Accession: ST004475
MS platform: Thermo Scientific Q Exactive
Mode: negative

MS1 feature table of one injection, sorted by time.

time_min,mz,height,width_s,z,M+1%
6.13,72.009,6.6e4,6,-,-
6.13,451.255,6.1e4,4,-,-
6.13,129.976,5.9e4,3,-,-
6.13,233.103,5.4e4,2,-,-
6.13,315.145,4.8e4,5,-,-
6.13,225.113,4.5e4,6,-,-
6.13,166.984,4.1e4,3,-,-
6.13,249.016,4.0e4,5,-,-
6.13,319.140,3.4e4,5,-,-
6.13,121.066,3.3e4,5,-,-
6.13,166.994,3.3e4,16,-,-
6.14,141.042,1.3e5,2,-,-
6.14,390.294,8.6e4,64,-,-
6.14,224.166,8.1e4,7,-,-
6.14,450.980,6.1e4,12,-,-
6.14,239.060,5.7e4,34,-,-
6.14,403.264,4.4e4,9,-,-
6.14,201.077,4.1e4,5,-,-
6.14,83.049,3.6e4,7,-,-
6.14,195.077,3.2e4,13,-,-
6.14,177.092,3.0e4,16,-,-
6.15,116.929,2.0e5,4,-,-
6.15,156.912,1.2e5,25,-,-
6.15,153.056,4.2e4,25,-,-
6.15,163.941,3.8e4,25,-,-
6.15,139.040,3.2e4,31,-,-
6.16,114.936,3.2e5,6,-,-
6.16,87.009,2.2e5,11,-,-
6.16,137.036,7.8e4,31,-,-
6.16,532.982,5.5e4,17,-,-
6.16,158.910,5.4e4,5,-,-
6.16,168.002,5.1e4,6,-,-
6.16,99.047,4.9e4,43,-,-
6.16,112.923,4.3e4,25,-,-
6.16,92.034,4.1e4,9,-,-
6.16,132.992,2.8e4,11,-,-
6.17,105.955,1.7e5,29,-,-
6.17,84.022,2.8e4,6,-,-
6.18,148.970,7.2e4,6,-,-
6.18,162.940,4.1e4,4,-,-
6.18,598.954,3.8e4,9,-,-
6.19,87.020,4.8e4,47,-,-
6.19,147.963,4.5e4,6,-,-
6.20,158.939,3.3e5,18,-,-
6.20,165.038,1.8e5,21,-,-
6.20,164.042,8.8e4,21,-,-
6.20,133.992,3.0e4,13,-,-
6.21,148.906,1.4e5,6,-,-
6.21,135.045,1.2e5,571,-,-
6.21,101.981,9.2e4,8,-,-
6.21,103.025,5.2e4,19,-,-
6.21,338.999,3.0e4,20,-,-
6.21,98.949,3.0e4,24,-,-
6.21,166.051,2.8e4,171,-,-
6.22,117.929,5.3e4,16,-,-
6.22,182.921,4.6e4,5,-,-
6.22,434.948,4.0e4,13,-,-
6.22,122.061,3.6e4,12,-,-
6.23,253.086,1.0e5,9,-,-
6.23,150.921,8.4e4,22,-,-
6.23,110.036,3.8e4,52,-,-
6.23,85.004,2.9e4,6,-,-
6.24,159.887,1.7e5,15,-,-
6.24,193.108,2.9e4,8,-,-
6.25,182.922,1.4e5,4,-,-
6.25,135.971,9.4e4,22,-,-
6.25,124.984,8.8e4,9,-,-
6.25,119.976,8.0e4,15,-,-
6.25,193.065,7.9e4,12,-,-
6.25,72.009,6.2e4,38,-,-
6.25,141.035,5.1e4,14,-,-
6.25,130.931,4.6e4,41,-,-
6.25,141.055,3.9e4,8,-,-
6.25,145.971,3.3e4,47,-,-
6.25,168.030,2.8e4,16,-,-
6.26,92.975,1.2e5,60,-,-
6.26,110.025,4.2e4,41,-,-
6.26,161.884,3.6e4,12,-,-
6.26,163.988,3.0e4,8,-,-
6.27,88.004,2.2e5,18,-,-
6.27,158.989,1.3e5,29,-,-
6.27,159.939,1.2e5,14,-,-
6.27,165.040,6.5e4,15,-,-
6.27,90.028,5.7e4,22,-,-
6.27,161.885,5.3e4,17,-,-
6.27,83.049,3.5e4,15,-,-
6.27,182.893,3.3e4,14,-,-
6.27,132.930,2.8e4,15,-,-
6.28,188.056,1.3e5,7,-,-
6.28,191.020,3.4e4,15,-,-
6.29,246.981,1.9e5,49,-,-
6.29,142.925,3.8e4,18,-,-
6.29,156.067,3.7e4,28,-,-
6.29,79.957,2.9e4,7,-,-
6.30,314.946,8.1e4,24,-,-
6.30,157.994,8.1e4,24,-,-
6.30,161.936,3.6e4,17,-,-
6.30,159.030,3.6e4,8,-,-
6.31,177.077,1.4e5,15,-,-
6.31,116.035,1.1e5,24,-,-
